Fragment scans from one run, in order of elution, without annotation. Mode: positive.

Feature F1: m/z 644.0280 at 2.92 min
strong (>30%): 149.059 197.011 272.018 311.957 337.105 500.982 553.271 593.095 640.397 641.010

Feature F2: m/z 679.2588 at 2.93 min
strong (>30%): 337.103 365.135
medium (5-30%): 338.109 366.136
weak (<5%): 133.149 366.101 367.142 373.000 446.158 588.606

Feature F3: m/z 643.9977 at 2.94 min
strong (>30%): 149.061 407.038 462.985 467.209 489.839 493.045 609.044 622.037 641.013 641.390

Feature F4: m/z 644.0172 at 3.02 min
strong (>30%): 644.012
medium (5-30%): 149.057 337.099 398.974 427.054 496.459 533.049 640.924 641.015 641.202

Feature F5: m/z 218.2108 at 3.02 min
strong (>30%): 105.035 197.012
medium (5-30%): 106.041 120.083 136.999 195.046 206.073 215.022 216.027 218.209

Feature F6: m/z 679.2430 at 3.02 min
strong (>30%): 337.105 365.136
medium (5-30%): 365.073 366.144
weak (<5%): 134.082 258.810 317.140 338.110 527.634 611.386

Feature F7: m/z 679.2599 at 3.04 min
strong (>30%): 337.103 365.138
medium (5-30%): 338.098 366.137
weak (<5%): 223.068 257.857 335.125 367.138 488.044 631.276

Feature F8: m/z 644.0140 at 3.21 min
strong (>30%): 644.008
medium (5-30%): 149.062 174.059 333.206 333.888 337.105 373.053 526.870 591.903 640.993

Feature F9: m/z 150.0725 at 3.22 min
strong (>30%): 105.033
medium (5-30%): 77.036 105.080 106.036 121.100 126.009 127.997 132.008

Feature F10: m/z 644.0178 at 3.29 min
strong (>30%): 274.142 276.082 315.131 360.991 371.978 407.071 418.986 429.901 429.938 471.447

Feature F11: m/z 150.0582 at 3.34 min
strong (>30%): 105.034
medium (5-30%): 77.039 99.038 106.035 117.014 123.987 130.025 133.084 139.001 140.032

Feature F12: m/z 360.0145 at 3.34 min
strong (>30%): 163.074
medium (5-30%): 105.035 143.007 149.059 157.095 164.076 340.226 355.950 358.201 358.248

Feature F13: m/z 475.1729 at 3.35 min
strong (>30%): 299.139
medium (5-30%): 182.930 189.045 211.122 222.092 300.139 301.147 417.085 433.918 442.243

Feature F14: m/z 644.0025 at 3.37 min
strong (>30%): 644.009
medium (5-30%): 198.979 272.949 299.148 313.109 336.071 337.104 417.184 526.064 641.354

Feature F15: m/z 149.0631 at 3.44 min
strong (>30%): 149.060
medium (5-30%): 105.033
weak (<5%): 97.026 102.053 132.003 142.982

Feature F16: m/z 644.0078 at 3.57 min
strong (>30%): 644.013
medium (5-30%): 141.005 149.059 179.018 254.198 343.096 450.763 518.867 587.298 641.357

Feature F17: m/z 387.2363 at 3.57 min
strong (>30%): 387.237
medium (5-30%): 157.134 164.043 182.975 198.955 253.930 284.125 342.163 348.889 351.226

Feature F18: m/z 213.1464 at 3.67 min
strong (>30%): 213.145
medium (5-30%): 83.021 131.926 167.925 172.135 180.041 189.962 195.139 199.124 209.035

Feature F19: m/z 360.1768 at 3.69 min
strong (>30%): 163.074
medium (5-30%): 95.052 105.034 164.075 246.970 252.974 307.190 320.038 330.088 338.902

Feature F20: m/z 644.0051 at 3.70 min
strong (>30%): 644.008
medium (5-30%): 162.005 250.120 264.961 315.125 331.187 481.969 498.701 602.014 641.792

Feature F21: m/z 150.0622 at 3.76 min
strong (>30%): 105.033 150.062
medium (5-30%): 77.039 99.043 106.033 107.020 107.085 126.990 128.019 132.003

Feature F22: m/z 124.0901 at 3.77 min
strong (>30%): 124.087
weak (<5%): 84.043

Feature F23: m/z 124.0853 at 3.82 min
strong (>30%): 124.087
medium (5-30%): 83.059 84.962 106.029

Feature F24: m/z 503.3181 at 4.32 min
strong (>30%): 503.319
medium (5-30%): 115.065 123.081 184.129 248.944 331.922 344.992 399.214 417.136 500.403

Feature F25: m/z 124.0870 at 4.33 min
strong (>30%): 124.085
weak (<5%): 84.044 84.957

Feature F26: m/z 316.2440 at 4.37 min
strong (>30%): 149.059
medium (5-30%): 105.033 150.063 316.249
weak (<5%): 85.028

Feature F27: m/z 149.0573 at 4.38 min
strong (>30%): 105.034 149.059
weak (<5%): 77.039 102.053 105.965 106.032 121.060 130.086 132.046 144.977

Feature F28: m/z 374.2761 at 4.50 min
strong (>30%): 355.263
medium (5-30%): 159.118 161.132 185.133 227.143 227.179 239.179 254.201 356.266 374.279

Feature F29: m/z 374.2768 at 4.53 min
strong (>30%): 355.262
medium (5-30%): 145.101 159.116 213.164 239.179 245.153 337.249 356.265 374.276
weak (<5%): 254.204

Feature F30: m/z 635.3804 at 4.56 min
strong (>30%): 459.345 635.371
medium (5-30%): 161.002 183.150 217.030 337.103 345.145 441.329 460.317 601.725

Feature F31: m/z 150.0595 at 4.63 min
strong (>30%): 105.032 150.061
medium (5-30%): 99.007 124.077 132.100 140.064

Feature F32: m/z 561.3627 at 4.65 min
strong (>30%): 561.361
medium (5-30%): 123.044 137.077 249.083 258.835 304.948 323.281 399.085 405.117 559.414

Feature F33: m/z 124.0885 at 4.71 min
strong (>30%): 124.087
weak (<5%): 84.058 90.052

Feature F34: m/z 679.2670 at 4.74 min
strong (>30%): 337.104 365.137 366.141
medium (5-30%): 151.104 337.069 338.050 338.108 367.144 380.147 444.158

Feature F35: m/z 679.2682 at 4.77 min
strong (>30%): 337.107 365.136
medium (5-30%): 338.102 366.138
weak (<5%): 123.042 141.095 185.079 367.138 414.194 477.494

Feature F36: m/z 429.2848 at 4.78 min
strong (>30%): 429.282
medium (5-30%): 141.086 217.077 235.071 269.030 374.055 404.029 407.057 410.485 422.110

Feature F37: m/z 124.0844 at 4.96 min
strong (>30%): 124.087
weak (<5%): 84.044 84.958 114.961

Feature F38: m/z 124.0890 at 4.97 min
strong (>30%): 124.087
weak (<5%): 83.060 84.958 91.025

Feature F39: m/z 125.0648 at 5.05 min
strong (>30%): 84.959 102.973

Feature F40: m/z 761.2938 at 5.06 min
strong (>30%): 297.123 299.139 475.174 583.257
medium (5-30%): 140.064 172.169 300.141 476.181 584.262 759.286

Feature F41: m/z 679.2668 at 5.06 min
strong (>30%): 337.111 365.135 366.139
medium (5-30%): 159.008 184.072 262.241 336.017 338.110 404.134 639.486

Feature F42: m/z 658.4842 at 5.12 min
strong (>30%): 117.091 175.134 233.171
medium (5-30%): 118.094 187.857 251.183 291.219 444.854 485.320 505.338

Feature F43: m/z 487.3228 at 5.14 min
strong (>30%): 487.325
medium (5-30%): 95.083 162.094 208.028 212.107 337.104 361.753 365.138 371.242 407.053

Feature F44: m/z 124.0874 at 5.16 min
strong (>30%): 124.087
medium (5-30%): 113.963

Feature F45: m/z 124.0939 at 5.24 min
strong (>30%): 84.044 84.955 97.029 108.065

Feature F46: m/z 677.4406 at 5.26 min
strong (>30%): 337.105 365.139 677.446
medium (5-30%): 265.028 336.957 338.111 339.110 361.974 366.139 675.296

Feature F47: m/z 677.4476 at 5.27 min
strong (>30%): 337.104 365.134 677.446
medium (5-30%): 202.955 290.987 335.222 338.107 364.187 366.141 654.362

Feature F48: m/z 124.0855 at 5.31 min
strong (>30%): 124.086
weak (<5%): 83.061 84.956 97.100 113.966

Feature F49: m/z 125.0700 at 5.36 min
strong (>30%): 83.059 83.979 84.961
medium (5-30%): 102.966

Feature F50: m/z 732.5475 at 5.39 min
strong (>30%): 117.091 131.073 175.132 185.074 279.078 504.866 732.540
medium (5-30%): 204.102 513.584 667.114

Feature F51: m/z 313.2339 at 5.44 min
strong (>30%): 149.060
medium (5-30%): 105.033 313.231
weak (<5%): 100.112 140.959 150.068 159.925 202.216 235.065 298.249

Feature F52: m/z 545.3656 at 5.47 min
strong (>30%): 545.365
medium (5-30%): 86.095 151.077 259.002 315.984 352.140 440.963 497.127 524.013 542.303

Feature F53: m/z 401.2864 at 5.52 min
strong (>30%): 401.286
medium (5-30%): 95.090 216.054 285.072 299.142 366.999 399.074 399.313
weak (<5%): 183.025 383.033

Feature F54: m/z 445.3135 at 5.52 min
strong (>30%): 445.314
medium (5-30%): 86.094 159.117 189.129 228.922 338.106 340.027 383.196 395.160 407.070

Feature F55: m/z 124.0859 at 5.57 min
strong (>30%): 124.087
weak (<5%): 84.044 107.060 111.021

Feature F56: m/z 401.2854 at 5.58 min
strong (>30%): 401.288
medium (5-30%): 149.058 169.894 185.074 216.110 287.202 319.159 343.948 396.032 399.311

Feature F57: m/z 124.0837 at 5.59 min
strong (>30%): 124.086
weak (<5%): 82.014 84.057 90.083

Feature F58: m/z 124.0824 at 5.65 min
strong (>30%): 124.086
weak (<5%): 84.960 108.963

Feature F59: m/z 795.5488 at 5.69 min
strong (>30%): 795.544
medium (5-30%): 337.105 538.541 706.370 742.985 758.582 780.935
weak (<5%): 337.078 792.616 793.347

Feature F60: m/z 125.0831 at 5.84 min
strong (>30%): 84.959 125.084
medium (5-30%): 83.083 102.971 120.983

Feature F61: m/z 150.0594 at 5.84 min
strong (>30%): 81.031 99.041 105.034 105.073 109.076 122.016 128.024 131.975 144.984
medium (5-30%): 135.987

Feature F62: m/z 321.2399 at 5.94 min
strong (>30%): 321.239
medium (5-30%): 96.081 97.102 105.035 227.116
weak (<5%): 123.120 135.115 194.042 267.196 282.245

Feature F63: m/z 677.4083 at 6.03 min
strong (>30%): 337.105 365.134 677.410
medium (5-30%): 184.073 188.032 337.054 338.118 366.137 390.187 537.490

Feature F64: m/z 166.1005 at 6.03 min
strong (>30%): 124.086
medium (5-30%): 84.960 107.038 107.060 123.994 125.091 141.035 143.993 148.087 162.017

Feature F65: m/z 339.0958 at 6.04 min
strong (>30%): 337.105

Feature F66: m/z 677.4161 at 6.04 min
strong (>30%): 337.104 365.136
medium (5-30%): 150.035 243.100 296.137 338.041 338.109 366.137 367.138 672.669

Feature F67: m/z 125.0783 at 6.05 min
strong (>30%): 125.075
medium (5-30%): 84.044 97.075 120.982

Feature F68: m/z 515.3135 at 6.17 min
strong (>30%): 104.107 459.246 515.321
medium (5-30%): 86.098 146.983 313.278 459.194 460.252 478.331
weak (<5%): 485.795

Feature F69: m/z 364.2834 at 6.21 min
strong (>30%): 364.282
medium (5-30%): 86.098 118.920 131.004 132.092 146.032 151.113 208.959 233.965 309.029

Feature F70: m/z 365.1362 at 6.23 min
strong (>30%): 365.136
weak (<5%): 95.014 155.112 197.009 224.170 243.113 278.152 313.240 328.287 349.172

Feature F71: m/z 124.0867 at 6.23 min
strong (>30%): 124.087
weak (<5%): 78.110

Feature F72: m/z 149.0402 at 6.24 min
strong (>30%): 105.033
medium (5-30%): 98.015 106.039 109.078 117.953 129.989

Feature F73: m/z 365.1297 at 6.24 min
strong (>30%): 79.054 86.098 105.037 176.066 187.144 210.902 223.134 235.179 251.065 271.093

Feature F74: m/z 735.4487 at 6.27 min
strong (>30%): 735.450
medium (5-30%): 184.068 251.961 401.060 413.263 435.046 494.702 568.013 690.456 732.493

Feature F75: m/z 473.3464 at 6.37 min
strong (>30%): 473.348
medium (5-30%): 117.088 122.096 233.073 261.112 303.233 393.304 414.107 433.187 433.237

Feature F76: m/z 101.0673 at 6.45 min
strong (>30%): 101.071
medium (5-30%): 83.087 88.020 97.030

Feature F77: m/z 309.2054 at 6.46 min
strong (>30%): 309.204
medium (5-30%): 124.101 125.058 136.936 167.004 194.103 226.938 229.028 246.891 290.170

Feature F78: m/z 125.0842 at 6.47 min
strong (>30%): 125.081
medium (5-30%): 83.060 84.958 101.018 116.971

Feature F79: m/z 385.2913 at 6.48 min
strong (>30%): 385.288
medium (5-30%): 83.075 85.080 130.050 146.104 147.076 148.062 161.064 175.107 183.100

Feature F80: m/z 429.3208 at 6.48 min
strong (>30%): 429.319
medium (5-30%): 85.029 113.070 166.097 239.127 247.041 250.992 310.270 398.922 427.359

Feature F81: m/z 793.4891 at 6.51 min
strong (>30%): 793.497
medium (5-30%): 121.101 266.103 279.176 471.339 689.465 747.499 748.491 764.487 789.551

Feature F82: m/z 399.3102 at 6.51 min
strong (>30%): 399.307
medium (5-30%): 85.027 105.035 305.984 341.266 397.296
weak (<5%): 162.105 240.240 348.129 368.004

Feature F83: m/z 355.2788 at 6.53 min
strong (>30%): 355.283
medium (5-30%): 77.007 331.303 353.082
weak (<5%): 131.090 137.078 195.011 273.096 309.126 313.185

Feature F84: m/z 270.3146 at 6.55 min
strong (>30%): 270.317
medium (5-30%): 84.080 85.101 97.948 165.073
weak (<5%): 105.033 149.100 168.046 195.014 247.230

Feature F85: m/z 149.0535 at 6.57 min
strong (>30%): 105.033
medium (5-30%): 77.037 121.025 121.056

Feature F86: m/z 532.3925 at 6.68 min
strong (>30%): 86.101 104.104 228.133 303.923 428.760 469.865 474.311 474.381 506.344 529.374

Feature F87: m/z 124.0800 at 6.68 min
strong (>30%): 84.044 96.067 106.076 107.065 113.962

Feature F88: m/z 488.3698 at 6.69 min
strong (>30%): 486.300 488.372
medium (5-30%): 151.079 159.114 288.921 336.327 337.101 365.138 407.054 470.321

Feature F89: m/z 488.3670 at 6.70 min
strong (>30%): 488.363
medium (5-30%): 273.257 313.277 318.314 319.119 346.307 463.185 474.581 475.296 486.387

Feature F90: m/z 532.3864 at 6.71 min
strong (>30%): 146.996 319.195 337.108 532.390
medium (5-30%): 104.106 125.031 131.118 233.086 399.270 457.227

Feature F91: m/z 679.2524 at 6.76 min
strong (>30%): 337.105 365.132 366.137
medium (5-30%): 184.073 338.086 365.053 365.077 537.496 677.417 677.551

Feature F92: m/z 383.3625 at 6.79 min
strong (>30%): 145.134 383.358
medium (5-30%): 86.097 128.106 135.115 238.138 277.040 324.337 366.315 381.115

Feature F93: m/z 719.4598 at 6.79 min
strong (>30%): 405.343
medium (5-30%): 139.081 184.072 212.923 365.138 365.232 406.345 580.549 687.277 716.400

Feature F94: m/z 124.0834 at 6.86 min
strong (>30%): 124.087
weak (<5%): 79.051 84.061 95.088

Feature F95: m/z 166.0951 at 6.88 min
strong (>30%): 124.086 166.097
medium (5-30%): 84.959 111.056 124.049 126.961 143.996 148.084 149.044 149.101

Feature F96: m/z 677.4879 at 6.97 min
strong (>30%): 337.105 365.135 677.482
medium (5-30%): 129.104 184.067 364.993 365.186 366.141 484.921 537.476

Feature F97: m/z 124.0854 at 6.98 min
strong (>30%): 124.086
medium (5-30%): 83.061

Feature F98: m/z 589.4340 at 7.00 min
strong (>30%): 589.431
medium (5-30%): 99.051 119.085 166.089 174.031 209.126 250.085 310.308 465.236 587.424

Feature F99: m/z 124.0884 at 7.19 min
strong (>30%): 124.087
weak (<5%): 83.062 95.081 107.022 107.048 115.963

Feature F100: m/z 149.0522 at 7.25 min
strong (>30%): 105.034
medium (5-30%): 77.038 80.949 113.014

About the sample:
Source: Homo sapiens
MS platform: impact
Preparation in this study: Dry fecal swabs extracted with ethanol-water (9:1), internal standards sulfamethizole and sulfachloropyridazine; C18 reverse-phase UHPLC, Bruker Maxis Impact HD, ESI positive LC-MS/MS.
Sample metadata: time: day 6; method: C18 reverse phase, ESI positive, Maxis Impact HD; extract: ethanol-water (9:1); clinical group: healthy; material: feces
Title: Malawi Legume Study
MassIVE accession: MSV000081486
